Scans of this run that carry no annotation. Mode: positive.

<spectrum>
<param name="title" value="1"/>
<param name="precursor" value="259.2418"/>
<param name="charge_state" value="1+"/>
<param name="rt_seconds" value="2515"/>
<mass_to_charge>54.9020 56.9301 58.9640 66.9960 69.1010 70.9780 79.0900 81.0340 83.0880 91.0190 93.0641 99.0760 100.9850 105.1410 107.0450 109.0900 111.0491 119.1561 121.0150 123.0001 129.0580 133.0570 135.0950 147.1270 149.1400 159.1520 161.1140 163.1121 165.0390 172.9781 175.0490 185.1831 189.1201 191.1900 203.0110 217.2030</mass_to_charge>
<ab>2226 2666 593 1011 2000 2181 723 2984 1715 1875 1632 1274 1120 4046 2488 2866 1344 4299 2357 4156 1822 6346 2069 10000 1043 830 3870 696 522 648 3577 651 1159 624 2021 1258</ab>
</spectrum>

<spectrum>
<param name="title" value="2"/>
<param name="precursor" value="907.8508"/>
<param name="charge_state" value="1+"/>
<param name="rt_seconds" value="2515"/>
<mass_to_charge>74.0420 78.9650 81.0120 93.0881 102.1301 107.0531 109.0481 123.1531 131.0590 133.0990 148.9531 172.9830 175.1680 177.2101 185.1250 187.0620 189.0840 203.1690 259.1130 265.0630 269.2660 285.0710 287.3290 294.9290 313.3661 337.3870 339.3251 341.2830 354.9680 549.6410 577.7550 603.6021 623.6191 625.5421 651.5820 889.8751</mass_to_charge>
<ab>2311 786 1652 941 10000 1124 1476 1298 805 1000 1986 1231 760 769 2356 891 2859 3121 1099 1007 3935 1139 8145 770 1755 814 2236 3408 926 862 753 4327 1815 1205 1149 1329</ab>
</spectrum>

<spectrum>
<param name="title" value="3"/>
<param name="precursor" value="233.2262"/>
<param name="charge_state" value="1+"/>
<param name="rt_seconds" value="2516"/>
<mass_to_charge>54.9940 56.9071 59.0100 66.9681 68.9721 74.0790 79.0780 81.0820 82.9501 83.9650 87.0541 91.0480 93.0421 95.0920 97.0790 105.0470 107.0990 109.0440 119.0860 121.0701 133.0580 135.0610 145.0490 148.8550 159.0350 160.9920 163.0300 173.1770 175.0110 177.0110 177.9770 187.1970 191.1070 205.0950 215.2010 217.0190</mass_to_charge>
<ab>2192 10000 3718 1774 2929 745 1173 4158 2029 790 1497 956 2249 7238 1980 1529 6111 1751 1495 4254 1040 2861 1918 1574 2430 1424 1754 1748 1892 7734 1341 1738 2737 1588 3588 1045</ab>
</spectrum>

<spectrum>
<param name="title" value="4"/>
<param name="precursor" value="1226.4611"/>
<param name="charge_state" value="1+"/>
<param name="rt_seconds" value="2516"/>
<mass_to_charge>135.1420 357.0080 369.2870 382.9780 384.8590 385.8551 411.6821 412.7631 427.7160 441.6991 454.8251 468.6620 469.3370 473.6650 485.7060 486.4310 488.3800 492.8941 507.6890 510.7830 511.6070 511.9310 512.9211 525.8890 537.5220 538.9540 539.8781 566.6190 571.8570 620.0450 620.8530 621.7960 622.1670 704.0690 732.9090 1148.1960</mass_to_charge>
<ab>1287 3435 3601 1247 2751 1271 1388 3105 1539 1260 1484 1547 1516 1587 1163 1138 2026 1171 1527 1256 1580 3232 1744 3376 1154 5322 6113 1295 1428 1140 10000 4780 4497 1394 1526 1232</ab>
</spectrum>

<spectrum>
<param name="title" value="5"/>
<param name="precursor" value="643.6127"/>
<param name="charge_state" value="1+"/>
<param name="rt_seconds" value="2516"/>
<mass_to_charge>71.0180 81.0471 84.9801 86.1000 108.1230 110.0960 121.1410 135.0650 136.1390 137.0040 147.1790 148.1381 149.1871 161.1260 162.1520 163.1901 176.1421 177.1720 191.2200 204.2580 205.2320 217.1641 219.1220 230.1351 259.1771 287.2621 289.1060 369.3850 370.3330 371.3690 372.3700 469.9671 505.2310 599.4280 605.7480 608.7030</mass_to_charge>
<ab>909 834 970 602 378 451 401 382 1454 488 811 789 639 1182 2061 878 611 392 646 852 533 645 485 511 491 424 479 2194 7310 10000 7002 390 627 382 382 522</ab>
</spectrum>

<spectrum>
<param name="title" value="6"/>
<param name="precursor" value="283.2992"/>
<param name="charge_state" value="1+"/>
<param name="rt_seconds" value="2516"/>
<mass_to_charge>54.9260 88.0851 142.0441</mass_to_charge>
<ab>1081 3835 10000</ab>
</spectrum>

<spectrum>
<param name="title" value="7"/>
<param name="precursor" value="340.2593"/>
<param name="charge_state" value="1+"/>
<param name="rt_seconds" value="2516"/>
<mass_to_charge>54.9430 56.9830 59.0361 68.9920 71.1020 83.0860 84.0220 88.0090 95.0511 100.1000 102.1280 109.1501 111.0700 121.1380 137.1710 148.9060 164.0280 164.8860 174.9060 177.1970 182.2280 196.7760 209.1821 210.1540 213.2400 221.2400 227.2421 249.1151 255.9800 267.1811 276.8470 277.3321 283.1530 283.9661 323.2821 326.2740</mass_to_charge>
<ab>1821 10000 3124 2561 1491 5059 2390 2185 2051 8971 3154 1968 3517 2227 1589 1578 3051 1693 1807 1507 6439 1550 4632 3866 8293 1767 5083 5337 1622 2585 7093 2527 3205 2096 2727 1677</ab>
</spectrum>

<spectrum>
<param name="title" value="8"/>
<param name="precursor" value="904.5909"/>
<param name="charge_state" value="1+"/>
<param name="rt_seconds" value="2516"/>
<mass_to_charge>74.0100 81.0490 100.0350 107.0950 109.1020 184.0940 184.9100 265.3030 271.2870 301.2140 303.1551 341.1971 365.2231 446.3120 535.7690 549.6010 577.6880 578.5760 592.6090 598.3320 600.5181 601.0110 602.2640 603.6200 604.1451 604.5931 605.6310 607.3300 622.4830 622.8110 626.2260 627.5300 627.9940 648.4241 802.7360 839.9551</mass_to_charge>
<ab>10000 205 1487 138 192 941 187 161 150 139 209 218 138 143 151 269 217 243 128 155 184 134 192 280 163 401 309 196 291 152 139 1046 166 255 148 127</ab>
</spectrum>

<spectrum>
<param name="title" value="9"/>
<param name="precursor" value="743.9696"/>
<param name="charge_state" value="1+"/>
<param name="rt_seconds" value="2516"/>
<mass_to_charge>94.9190 184.0650 270.8940 355.1411 356.7951 384.7220 398.7540 399.7890 400.7040 411.9650 412.7650 413.2111 427.7381 428.8250 441.6990 443.1770 454.7180 455.1671 468.9100 469.5090 469.9230 483.8800 484.8340 496.8831 505.9310 511.8060 523.7220 525.9570 537.7380 538.9350 555.2371 577.9680 578.7540 620.8920 701.8101 702.1300</mass_to_charge>
<ab>369 1304 386 547 716 1538 352 490 1005 398 3506 659 3394 652 459 393 4111 1144 980 506 3545 1488 554 4377 361 8296 618 2114 385 7891 392 402 906 10000 948 356</ab>
</spectrum>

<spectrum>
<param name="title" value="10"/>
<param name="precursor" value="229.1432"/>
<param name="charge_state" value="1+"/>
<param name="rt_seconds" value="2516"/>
<mass_to_charge>54.8970 55.9440 57.0141 66.9150 69.0240 71.0481 73.0021 79.0450 81.1140 83.0220 88.1130 93.1090 95.0951 96.9100 100.0370 100.8620 105.0980 109.0060 111.0390 114.0960 115.0291 119.0610 121.1050 131.0421 133.0970 135.0750 141.0431 145.0560 146.9541 150.9440 159.1281 161.0370 173.1540 187.1930 201.0010 211.1280</mass_to_charge>
<ab>1216 223 684 713 2382 352 288 321 798 559 1018 480 1540 463 10000 297 910 465 314 1243 969 598 756 374 946 473 216 719 867 722 688 255 1337 453 357 362</ab>
</spectrum>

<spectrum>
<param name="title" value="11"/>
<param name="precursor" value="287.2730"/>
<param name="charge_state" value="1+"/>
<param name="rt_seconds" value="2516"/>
<mass_to_charge>54.9821 57.0160 67.0060 69.0070 71.0910 79.0810 81.0090 83.0651 85.0690 91.0590 92.9920 95.0950 99.0311 105.0670 107.0890 109.0660 119.1060 121.1490 123.1080 125.1340 133.1210 135.1350 147.0320 149.1030 161.0770 163.1090 173.0330 175.1171 177.1630 179.1081 189.1100 191.1470 203.1891 213.2070 217.2120 231.1460</mass_to_charge>
<ab>1844 4067 1721 5882 2393 783 6099 3168 808 1406 3904 8904 3875 3681 3872 7845 3567 4753 3425 774 7779 10000 7765 3636 6099 1520 918 8926 1215 768 3552 2231 2745 724 1138 2353</ab>
</spectrum>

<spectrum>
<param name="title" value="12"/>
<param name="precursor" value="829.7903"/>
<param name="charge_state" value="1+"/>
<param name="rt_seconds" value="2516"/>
<mass_to_charge>71.0451 83.1020 85.0790 95.0480 184.0900 225.2690 270.2030 523.4720 524.0100 545.5770 549.5170 551.4630 568.5820 569.1490 571.5590 573.4800 577.5590 599.5391 827.2961 827.7880</mass_to_charge>
<ab>112 130 121 305 706 207 133 1418 114 638 924 337 2661 214 1216 217 411 643 112 10000</ab>
</spectrum>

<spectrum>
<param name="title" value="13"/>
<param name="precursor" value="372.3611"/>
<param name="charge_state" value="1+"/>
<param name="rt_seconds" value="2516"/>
<mass_to_charge>54.9460 56.9880 70.9420 73.0441 74.0351 83.0290 91.0480 92.0860 101.0070 102.1031 110.0610 110.9590 112.0171 128.9870 130.0551 135.0891 136.1391 137.1521 147.0461 148.0910 149.0360 150.0510 151.0080 162.1310 163.0291 166.9610 249.1660 269.8281 284.9060 285.9051 299.9250 302.0530 355.9470 356.8660 358.6540 359.0481</mass_to_charge>
<ab>1197 2427 1801 4082 2002 885 4088 1391 5351 1597 1119 7488 2206 10000 3089 860 1049 1705 4841 4754 2335 1517 893 879 1172 1253 1840 1112 2483 6661 913 1450 3226 1289 3758 2179</ab>
</spectrum>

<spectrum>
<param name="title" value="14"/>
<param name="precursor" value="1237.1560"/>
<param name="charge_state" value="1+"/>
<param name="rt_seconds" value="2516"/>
<mass_to_charge>149.1250 175.1050 354.9370 366.7940 369.3181 369.7200 441.3770 453.3880 459.7330 478.5370 484.8871 504.9651 520.9520 569.8930 570.8830 645.8130 654.9430 671.1100 705.1990 715.2020 716.6130 722.4971 754.0930 764.7340 824.8840 830.1450 852.9170 876.6060 900.2130 904.7080 905.6150 988.9930 1059.5990 1127.8530 1147.4500 1172.9280</mass_to_charge>
<ab>1533 1313 1339 705 10000 5503 948 1628 1198 1300 1350 1008 605 1412 912 592 915 2083 1082 930 943 1040 665 1891 1014 1010 2539 696 610 584 605 733 1621 746 599 751</ab>
</spectrum>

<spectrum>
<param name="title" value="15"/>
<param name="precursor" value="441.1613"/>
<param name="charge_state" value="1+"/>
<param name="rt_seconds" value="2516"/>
<mass_to_charge>56.9640 69.0430 81.0780 83.0160 85.0010 95.1200 99.0431 102.0840 111.0341 121.0470 124.9161 127.0710 135.0550 149.1581 151.0940 152.9780 159.0201 180.9500 184.1001 189.0830 239.0941 265.3221 314.9650 323.2070 328.0230 352.1220 354.9261 355.3651 357.0441 370.6630 371.1220 381.4290 385.3531 398.7450 399.1800 423.3800</mass_to_charge>
<ab>247 236 321 179 273 348 10000 241 194 217 142 397 309 138 132 366 1135 335 123 172 125 689 334 139 250 2463 242 182 637 784 428 1093 275 524 322 270</ab>
</spectrum>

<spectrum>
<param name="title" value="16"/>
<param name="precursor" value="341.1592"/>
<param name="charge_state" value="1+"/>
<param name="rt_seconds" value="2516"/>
<mass_to_charge>54.9360 56.9720 67.0190 70.9400 72.9010 74.9500 81.0110 83.0340 83.9280 91.0570 95.1280 97.1131 99.0281 101.9700 109.0250 119.0550 121.1010 123.0730 131.0311 145.0320 153.0250 159.1801 170.9690 175.0450 199.0010 201.0880 239.0110 255.0450 267.2680 269.0020 281.2230 285.2330 298.9750 305.2980 323.1350 324.9280</mass_to_charge>
<ab>2230 2585 491 1738 9546 377 729 603 224 10000 332 664 8813 384 674 266 259 328 301 231 337 540 313 232 327 302 329 270 234 447 743 1241 374 224 643 3955</ab>
</spectrum>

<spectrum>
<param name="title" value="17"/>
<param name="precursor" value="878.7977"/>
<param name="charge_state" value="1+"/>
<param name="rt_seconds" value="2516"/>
<mass_to_charge>74.0670 82.0241 83.0800 85.0411 86.0580 95.0690 96.0771 100.1330 109.1410 110.0810 122.0751 123.1240 135.0620 136.0930 164.1591 183.9901 238.0801 265.0410 266.3210 573.4890 576.3690 576.6730 577.5490 578.6730 579.5310 596.4550 603.4460 604.6100 605.5941 606.5891 607.0380 607.5330 607.9901 622.6561 860.6980 878.7911</mass_to_charge>
<ab>10000 319 723 307 402 768 409 575 345 374 440 517 289 285 279 8447 398 463 490 288 1094 558 4705 5591 5117 300 521 911 2330 4170 493 1868 443 880 290 3928</ab>
</spectrum>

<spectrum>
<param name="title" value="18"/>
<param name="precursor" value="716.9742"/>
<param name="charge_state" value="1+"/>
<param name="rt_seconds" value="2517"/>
<mass_to_charge>81.0970 95.0640 109.0890 135.1391 147.1310 149.1131 161.1450 175.2130 215.1310 229.1630 243.2340 273.0091 287.2240 357.8420 369.3951 384.8720 385.8700 400.7921 426.7870 427.7690 428.1950 442.8500 468.8250 469.8930 485.0490 511.9000 515.7020 516.6160 522.7750 537.9421 543.8920 565.0421 565.8021 579.9180 593.0270 607.0980</mass_to_charge>
<ab>442 423 539 912 1133 591 1285 516 427 407 460 463 568 698 10000 775 1390 671 834 932 518 1172 522 1638 396 2131 560 414 428 360 842 426 497 1765 757 1079</ab>
</spectrum>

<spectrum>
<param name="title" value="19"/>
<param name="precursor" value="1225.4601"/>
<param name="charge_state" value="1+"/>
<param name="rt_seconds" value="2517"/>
<mass_to_charge>147.0750 149.1940 356.8911 384.7001 412.9181 413.3150 426.6830 427.1250 427.9760 454.8440 468.9140 476.7380 483.5560 483.8600 496.8780 510.9690 511.9050 520.9261 526.7300 537.9651 538.9320 539.4410 547.8180 548.7640 557.9460 569.8840 570.9170 578.8050 596.7701 619.8110 620.7900 621.1630 621.5370 634.9530 670.0150 673.0720</mass_to_charge>
<ab>1040 1035 3091 1251 1591 1340 1207 988 1427 4287 1186 1137 1216 1167 3411 2378 2988 1509 1510 1006 6074 1170 1356 1432 1130 1015 1152 981 1116 3237 10000 4324 2268 1060 1034 1493</ab>
</spectrum>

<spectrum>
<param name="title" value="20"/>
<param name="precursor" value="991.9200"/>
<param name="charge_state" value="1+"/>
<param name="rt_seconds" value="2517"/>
<mass_to_charge>81.0841 83.0410 85.0310 93.0570 97.1160 105.0630 107.0970 109.1000 121.1460 123.0620 135.0370 137.0540 147.0330 149.1370 151.1600 161.0850 163.1541 173.0540 175.1111 189.0400 191.0690 201.1550 203.1110 205.1170 215.1600 229.1231 247.2621 257.0561 259.1490 273.2860 287.0700 335.3451 355.1760 369.3990 411.3000 567.4761</mass_to_charge>
<ab>1447 345 318 241 438 224 532 1272 549 583 1587 230 2374 1061 386 1992 425 274 1421 757 367 703 288 736 831 449 601 469 690 508 317 457 370 10000 223 270</ab>
</spectrum>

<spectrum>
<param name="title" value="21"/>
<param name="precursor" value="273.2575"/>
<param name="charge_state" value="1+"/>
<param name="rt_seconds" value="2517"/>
<mass_to_charge>56.9580 66.9561 69.0570 71.0830 79.0980 81.1160 83.0340 91.0930 93.0560 95.0470 105.1090 107.0691 109.0950 111.0880 119.0420 121.0580 123.1270 133.0871 135.1760 137.0990 145.0091 147.0450 149.0681 161.1121 163.1690 165.1170 173.1451 175.1160 177.0120 184.8551 189.1840 203.0810 215.1890 217.2590 231.0551 255.1631</mass_to_charge>
<ab>4311 1793 3450 1807 1435 5485 2552 1600 2605 7772 5184 4830 4589 796 5652 3603 2289 9603 3954 1411 1081 10000 1798 8197 1596 803 663 2667 1704 864 3535 2083 884 2124 823 1844</ab>
</spectrum>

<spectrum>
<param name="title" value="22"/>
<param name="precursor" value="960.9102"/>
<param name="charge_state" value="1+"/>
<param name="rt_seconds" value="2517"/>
<mass_to_charge>81.1090 85.0911 102.1021 107.1320 252.7440 271.1470 284.9260 287.3400 290.8810 313.0070 321.3770 321.7811 337.2060 338.2101 338.6530 367.1490 369.3340 432.7440 456.3240 523.4770 531.5630 554.9290 575.6921 577.9430 645.4810 673.5600 686.3320 713.4710 721.7920 724.1720 848.9070 869.3080 890.4950 891.1360 908.2891 943.3250</mass_to_charge>
<ab>1108 1335 10000 1323 856 888 1024 893 791 1470 2610 961 686 6597 4082 1055 4604 992 883 705 878 1956 2854 1150 742 1515 743 1680 810 995 710 1049 1256 1005 1102 685</ab>
</spectrum>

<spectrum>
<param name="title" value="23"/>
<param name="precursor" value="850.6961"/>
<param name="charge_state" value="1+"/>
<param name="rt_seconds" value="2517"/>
<mass_to_charge>81.1060 84.1011 85.1131 96.1271 124.1350 125.1210 135.1331 136.1060 137.1501 138.1320 153.1660 165.2030 184.1420 220.2460 237.2770 238.2670 239.2910 247.2991 248.2690 266.3330 311.3160 312.3120 313.3080 314.3200 340.3820 549.6240 550.5681 551.5460 575.6110 576.5960 577.5950 578.5920 579.5740 603.6300 604.5960 605.6020</mass_to_charge>
<ab>1276 294 380 422 218 151 839 321 360 151 131 160 153 166 593 445 539 317 214 740 170 137 196 142 202 2830 9541 10000 1537 6113 8384 5239 6309 357 1567 2155</ab>
</spectrum>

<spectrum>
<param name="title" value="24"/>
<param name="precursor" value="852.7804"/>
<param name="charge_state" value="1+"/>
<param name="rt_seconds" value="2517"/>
<mass_to_charge>71.0690 74.0561 81.0600 82.0590 83.0480 84.0740 85.0560 96.1191 97.0790 107.0871 109.1190 110.1330 111.0920 112.0940 123.0430 124.0900 136.9561 184.1021 238.1100 240.2231 266.1750 549.4590 550.4590 551.5800 552.6071 553.5361 576.5770 577.5790 578.6080 579.5430 580.0580 580.6130 581.5140 605.5760 606.5500 607.6130</mass_to_charge>
<ab>469 1516 1044 455 1512 699 540 745 1017 450 1160 491 496 501 743 647 559 2808 560 687 908 627 2878 7100 10000 5190 1937 4575 6577 7485 437 5034 3533 1068 1605 1476</ab>
</spectrum>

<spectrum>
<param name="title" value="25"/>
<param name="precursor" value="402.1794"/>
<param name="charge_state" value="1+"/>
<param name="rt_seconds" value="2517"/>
<mass_to_charge>73.0460 74.0010 81.0771 91.0120 92.0150 99.0161 100.0790 128.9600 138.9830 143.1240 148.9471 150.0450 156.9790 167.0140 167.9971 171.0600 184.9990 221.0890 222.0611 222.8880 224.9550 225.9590 226.9910 227.9400 239.0890 240.1181 259.1141 282.0980 295.0800 296.1221 299.0540 300.0591 301.2251 313.1570 314.1190 384.9450</mass_to_charge>
<ab>1483 508 434 1066 327 10000 3623 1061 503 343 1996 771 853 1772 663 1733 1121 3088 4639 331 6792 7554 1522 1453 4160 5322 387 1320 2172 6670 953 3140 370 764 2549 427</ab>
</spectrum>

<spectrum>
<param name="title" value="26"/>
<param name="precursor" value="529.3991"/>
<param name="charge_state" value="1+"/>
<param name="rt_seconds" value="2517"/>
<mass_to_charge>71.0870 81.0120 85.0400 86.0620 102.1181 104.1130 104.9031 124.9921 131.0730 184.0211 223.0601 234.2150 258.0760 277.0300 278.9531 284.0330 346.1700 385.2700 407.3510 452.5330 469.3201 486.9471 501.4460 511.4570 527.8840</mass_to_charge>
<ab>131 122 104 593 3408 9238 123 130 102 10000 105 101 137 107 131 188 254 147 101 134 102 177 138 1431 103</ab>
</spectrum>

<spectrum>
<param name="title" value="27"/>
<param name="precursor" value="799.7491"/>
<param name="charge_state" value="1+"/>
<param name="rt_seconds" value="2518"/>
<mass_to_charge>69.0311 81.0381 83.0740 85.0690 86.0700 95.0780 96.0780 97.1070 109.1430 124.9400 184.0390 185.1070 211.2020 212.2211 239.1071 240.2211 311.0031 313.0590 326.9441 497.5181 498.3791 523.6190 524.7050 525.5651 525.9870 526.5421 527.1260 552.5281 553.5560 554.1940 554.6080 563.4640 565.2670 582.6591</mass_to_charge>
<ab>124 147 289 284 420 262 189 191 306 332 10000 321 222 159 226 192 457 121 134 145 141 138 1567 2561 178 2330 124 756 1403 140 1255 102 106 109</ab>
</spectrum>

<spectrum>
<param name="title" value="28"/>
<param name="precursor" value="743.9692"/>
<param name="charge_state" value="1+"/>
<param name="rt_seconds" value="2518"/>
<mass_to_charge>184.0381 284.8680 352.3170 355.1581 357.8320 385.7220 400.8081 412.5040 413.9491 429.0441 442.9860 443.9120 454.7971 455.7860 469.7390 470.8430 471.9550 483.8230 484.6950 485.8321 487.3611 497.9010 511.4351 511.8770 512.2960 512.8590 513.2970 527.2411 538.9791 539.5861 540.0410 562.5580 579.3210 579.8290 621.6840 622.1190</mass_to_charge>
<ab>10000 668 630 967 1084 1851 1595 1282 714 786 831 750 980 2202 2756 2705 654 789 865 753 630 5791 1395 3240 918 4333 1334 1108 1846 880 6035 840 938 2118 2644 2842</ab>
</spectrum>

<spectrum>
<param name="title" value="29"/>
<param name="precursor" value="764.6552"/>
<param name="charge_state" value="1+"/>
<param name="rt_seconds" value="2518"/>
<mass_to_charge>88.0850 93.0580 142.0670 143.0740 184.1100 264.2470 325.8351 339.2241 467.2120 577.6690 588.4370 625.1940 625.6000 748.7070</mass_to_charge>
<ab>295 114 1333 298 10000 217 143 246 125 142 112 104 670 164</ab>
</spectrum>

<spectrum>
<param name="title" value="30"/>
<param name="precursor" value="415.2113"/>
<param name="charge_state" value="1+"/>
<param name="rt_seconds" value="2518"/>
<mass_to_charge>71.0990 73.0010 73.9360 80.9680 85.0091 88.1040 89.1130 90.9081 99.0650 108.9540 110.9310 115.1431 119.1111 120.0440 123.0141 126.8980 129.0910 133.0620 135.1170 146.9800 150.8240 165.0710 195.1150 202.0760 216.0810 225.8390 255.1620 255.8681 283.1920 289.8331 316.3790 345.0091 346.0370 367.7100 378.9200 398.1690</mass_to_charge>
<ab>574 345 371 123 256 212 127 369 350 172 147 208 10000 6670 490 117 876 285 411 213 200 108 131 354 249 101 105 312 126 104 127 641 1709 125 233 205</ab>
</spectrum>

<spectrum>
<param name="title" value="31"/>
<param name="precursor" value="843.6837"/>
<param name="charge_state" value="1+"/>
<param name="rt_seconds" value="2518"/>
<mass_to_charge>80.9041 100.1090 123.0760 153.0580 174.0450 181.0221 184.0600 185.0700 214.9330 225.0171 260.9451 271.1671 289.0271 304.8640 310.9350 359.0100 440.7771 524.4470 527.4481 563.1501 566.4120 570.6071 584.6340 587.5520 600.3630 620.5400 641.4570 649.9830 693.8231 718.7980 721.7510 763.5790 777.7590 783.7680 787.1500 807.3481</mass_to_charge>
<ab>637 1027 482 533 693 536 10000 817 860 955 651 720 1265 1091 743 492 531 698 887 1113 564 1091 4316 2169 725 944 573 595 575 566 765 567 735 508 809 903</ab>
</spectrum>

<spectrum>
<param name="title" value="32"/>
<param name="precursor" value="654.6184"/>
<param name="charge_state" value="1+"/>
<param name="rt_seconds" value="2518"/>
<mass_to_charge>83.0461 111.0780 133.1210 147.1890 369.4480 373.1411 381.3070 383.2470 386.3970 386.8560 401.7270 409.4070 412.0710 426.3611 428.7660 443.7031 444.8780 452.2041 470.8570 485.8020 486.9600 503.6820 504.0200 511.0731 512.9290 525.2240 527.9640 530.7200 531.0990 540.0040 554.9110 581.0480 581.3560 586.8870 587.9010 637.3000</mass_to_charge>
<ab>1729 576 668 571 1238 839 721 927 1470 3210 1226 749 731 701 3887 1139 638 704 5122 830 798 1058 2441 815 2791 808 2871 1083 978 955 10000 1509 2583 1149 618 2434</ab>
</spectrum>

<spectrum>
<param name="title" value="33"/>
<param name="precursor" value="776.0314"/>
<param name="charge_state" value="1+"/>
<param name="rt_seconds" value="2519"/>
<mass_to_charge>184.1470 223.1811 357.0190 384.6860 385.1111 396.7370 399.6830 400.8170 425.7791 426.5181 426.8521 441.7780 442.7641 467.8331 468.8781 483.8870 484.8600 495.7621 509.9740 510.9420 511.7080 514.8820 515.7921 525.8221 526.8281 536.8420 542.0071 542.9700 553.0071 564.9271 578.9140 585.0680 591.8470 592.2151 606.0411 716.0120</mass_to_charge>
<ab>1259 906 798 5723 2185 720 1818 1844 1746 1277 6196 4060 736 1604 9814 4365 1554 1350 732 10000 1029 6636 2416 1002 2791 1058 830 7646 2076 2045 6377 1141 3027 1061 5259 8848</ab>
</spectrum>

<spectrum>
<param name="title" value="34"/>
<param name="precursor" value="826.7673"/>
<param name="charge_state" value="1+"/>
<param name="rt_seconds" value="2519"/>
<mass_to_charge>70.9250 80.9860 82.0120 83.0291 85.0560 93.1081 95.1300 96.0010 97.1020 109.1100 111.1510 123.9230 184.0640 184.9881 186.0670 213.1660 239.1441 241.2610 267.3270 523.8141 524.4060 524.7710 525.5920 526.4780 527.4100 550.3000 550.7540 551.4990 552.0641 552.5490 553.4870 554.5100 555.4891 579.5391 580.6860 581.6390</mass_to_charge>
<ab>462 845 584 1237 711 609 1185 652 722 998 452 751 5806 632 435 482 660 473 719 676 503 732 4966 7432 2050 1394 738 8013 950 10000 7529 1799 1768 3159 4976 1876</ab>
</spectrum>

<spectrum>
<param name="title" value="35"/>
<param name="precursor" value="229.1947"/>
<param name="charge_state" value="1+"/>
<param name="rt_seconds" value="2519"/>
<mass_to_charge>54.9671 57.0180 66.9940 69.0350 70.9890 81.0790 83.0620 85.0271 88.0801 91.1191 93.0210 97.0930 98.9940 100.0981 101.0421 105.0500 107.1320 108.1061 109.0601 114.0920 115.0160 119.1600 121.1331 123.1050 131.0540 133.1030 135.0890 145.0451 147.0891 151.0700 159.0820 161.0041 173.1581 183.1270 187.1850 211.1820</mass_to_charge>
<ab>2050 900 593 3191 502 941 1119 403 1464 601 751 624 804 10000 483 1822 929 1492 1166 2181 1213 1386 2189 477 476 2056 1310 1171 3159 1709 2053 491 2343 450 1193 771</ab>
</spectrum>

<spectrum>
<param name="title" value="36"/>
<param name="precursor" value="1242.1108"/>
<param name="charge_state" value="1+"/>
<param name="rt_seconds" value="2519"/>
<mass_to_charge>95.0440 161.1391 184.0270 197.1910 248.0510 277.1601 327.0171 369.1420 399.9950 408.2190 483.7330 496.6960 609.1290 610.1020 619.3980 632.4720 637.9781 645.5720 648.2780 712.2100 740.4760 833.6841 928.5090 1224.5200</mass_to_charge>
<ab>370 1350 356 725 774 2498 1032 608 500 757 750 458 1376 399 604 699 542 10000 413 408 1225 1625 1242 951</ab>
</spectrum>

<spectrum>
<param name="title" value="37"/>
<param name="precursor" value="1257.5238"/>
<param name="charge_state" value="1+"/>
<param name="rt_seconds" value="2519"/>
<mass_to_charge>160.9600 211.1270 233.1230 241.1150 336.2310 356.7890 369.4520 385.0440 399.9090 404.9711 466.8940 468.8051 469.6920 470.6891 479.0851 492.8161 511.5990 514.0540 523.7810 525.6680 551.8360 553.0450 555.0870 570.6840 572.1230 593.1720 597.7280 598.9200 645.0240 657.3260 755.3531 841.1631 846.8010 915.4820 1199.7250 1221.4160</mass_to_charge>
<ab>1364 2098 1602 2104 1257 4941 1638 1508 1302 1757 1593 2854 1492 2422 1844 3491 1417 1917 2095 3096 1289 10000 1150 3525 1498 2888 1984 1602 1443 3845 3577 1876 1621 1377 1151 2335</ab>
</spectrum>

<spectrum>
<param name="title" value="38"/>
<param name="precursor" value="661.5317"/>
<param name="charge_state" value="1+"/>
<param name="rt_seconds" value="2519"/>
<mass_to_charge>293.2180 384.0590 389.2821 398.8120 411.4500 411.8630 425.7160 426.3310 427.0540 428.2680 440.7690 452.5040 453.7760 454.2220 468.2130 468.8450 471.3300 482.9410 483.8060 484.5800 495.9260 496.4741 507.0451 510.8610 511.3531 511.7960 524.7820 525.6801 537.8400 538.3071 569.5870 577.0500 587.4781 605.5651 619.8790 620.3020</mass_to_charge>
<ab>1166 782 797 2287 807 6007 1734 1582 1877 831 1414 882 5711 2028 1037 3528 757 1855 1253 1248 4940 1249 770 10000 1166 870 1915 1134 8372 750 827 1063 837 1042 7615 1864</ab>
</spectrum>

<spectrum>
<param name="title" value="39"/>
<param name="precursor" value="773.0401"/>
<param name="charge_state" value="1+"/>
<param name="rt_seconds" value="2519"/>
<mass_to_charge>149.0120 166.9500 184.1011 208.9250 221.0520 222.0480 225.0361 225.9410 227.0240 239.1640 240.1320 268.2930 295.0720 296.0920 299.1120 300.1111 320.2721 353.8460 369.0461 376.7910 381.6880 423.9330 438.7371 465.8290 480.8460 481.1651 506.8280 507.9101 511.5991 523.8521 539.8450 540.1900 589.0080 602.8441 603.1841 713.3950</mass_to_charge>
<ab>2324 2656 9336 2277 10000 2776 9663 3242 1964 9995 3391 1819 2959 2937 4336 5088 1909 2286 2339 1721 4368 5225 4407 4126 4058 2693 2045 9092 4470 3574 6221 2306 3547 4827 3208 1843</ab>
</spectrum>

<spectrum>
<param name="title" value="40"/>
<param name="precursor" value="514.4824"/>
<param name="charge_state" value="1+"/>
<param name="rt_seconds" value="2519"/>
<mass_to_charge>56.9880 60.0810 70.9660 88.0270 89.1260 110.9191 123.1210 128.9470 145.1320 147.0311 153.0370 164.8821 239.1670 282.8470 313.9230 356.2591 356.8061 357.9540 364.0780 371.9680 382.9301 383.7601 384.4160 384.8950 399.0121 399.6900 400.3661 402.4960 403.1350 403.4550 426.6601 427.1341 430.6941 455.0350 461.4581 472.3580</mass_to_charge>
<ab>307 333 535 10000 294 433 574 461 335 446 307 364 739 388 296 734 2734 303 370 369 482 447 1117 4526 767 1035 662 822 351 380 907 920 393 479 501 609</ab>
</spectrum>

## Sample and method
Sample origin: Homo sapiens
Instrument: Orbitrap Eclipse
Preparation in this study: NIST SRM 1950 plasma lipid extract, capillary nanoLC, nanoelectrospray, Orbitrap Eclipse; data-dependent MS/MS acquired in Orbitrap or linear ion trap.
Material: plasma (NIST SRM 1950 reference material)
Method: MS/MS in quadrupole linear ion trap
Title: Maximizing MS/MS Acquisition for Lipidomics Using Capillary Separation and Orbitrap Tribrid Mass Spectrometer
